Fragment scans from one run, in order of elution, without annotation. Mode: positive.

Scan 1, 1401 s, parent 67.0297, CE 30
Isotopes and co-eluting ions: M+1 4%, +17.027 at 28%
Product m/z, Rel. Int.
67.030, 100
67.055, 1

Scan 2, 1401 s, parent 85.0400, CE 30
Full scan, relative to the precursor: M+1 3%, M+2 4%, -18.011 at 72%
Product m/z, Rel. Int.
57.034, 1
57.054, 1
68.025, 1
85.040, 100

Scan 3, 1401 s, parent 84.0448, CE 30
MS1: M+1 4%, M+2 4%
Product m/z, Rel. Int.
53.003, 1
56.050, 34
84.045, 100

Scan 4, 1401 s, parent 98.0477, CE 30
Product m/z, Rel. Int.
54.035, 34
56.038, 9
57.022, 2
57.045, 38
71.061, 4
81.045, 100
98.048, 9

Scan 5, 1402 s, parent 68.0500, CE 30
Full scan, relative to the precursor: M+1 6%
Product m/z, Rel. Int.
67.030, 1
68.027, 7
68.033, 30
68.050, 100

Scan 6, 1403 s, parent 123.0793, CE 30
Product m/z, Rel. Int.
63.010, 3
82.053, 100
106.107, 3

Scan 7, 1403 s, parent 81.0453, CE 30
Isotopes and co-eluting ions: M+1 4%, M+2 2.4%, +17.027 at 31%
Product m/z, Rel. Int.
53.998, 3
54.035, 100
79.055, 3
81.045, 34

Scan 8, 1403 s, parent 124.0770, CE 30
Product m/z, Rel. Int.
82.053, 16
83.057, 23
83.061, 100

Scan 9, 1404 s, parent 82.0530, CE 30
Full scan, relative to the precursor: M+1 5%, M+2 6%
Product m/z, Rel. Int.
54.035, 52
55.032, 14
55.038, 100
67.030, 13
73.060, 11
79.994, 12
82.053, 64

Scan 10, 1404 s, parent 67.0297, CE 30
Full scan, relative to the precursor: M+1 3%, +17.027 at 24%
Product m/z, Rel. Int.
67.030, 100
67.055, 1
67.065, 1

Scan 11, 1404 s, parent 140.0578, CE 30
Product m/z, Rel. Int.
50.921, 1
56.050, 2
57.045, 5
58.029, 100
69.993, 6
81.021, 35
98.072, 5
99.032, 6
99.056, 30
122.048, 6
122.071, 2
140.058, 65

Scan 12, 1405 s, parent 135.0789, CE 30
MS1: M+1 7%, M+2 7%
Product m/z, Rel. Int.
53.072, 1
61.938, 1
65.052, 1
68.037, 3
79.055, 2
83.024, 4
84.032, 9
91.055, 2
93.045, 100
93.070, 2
94.053, 94
95.061, 4
107.060, 2
107.085, 4
108.043, 9
108.068, 2
133.065, 1
135.079, 52

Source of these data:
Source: Mus musculus
Acquired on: Thermo Q Exactive HF-X Orbitrap
Extract: acetonitrile/methanol/water 4/4/2
Treatment: fed (control)
Genotype: wild type
Material: Liver
Method: HILIC positive mode
Title: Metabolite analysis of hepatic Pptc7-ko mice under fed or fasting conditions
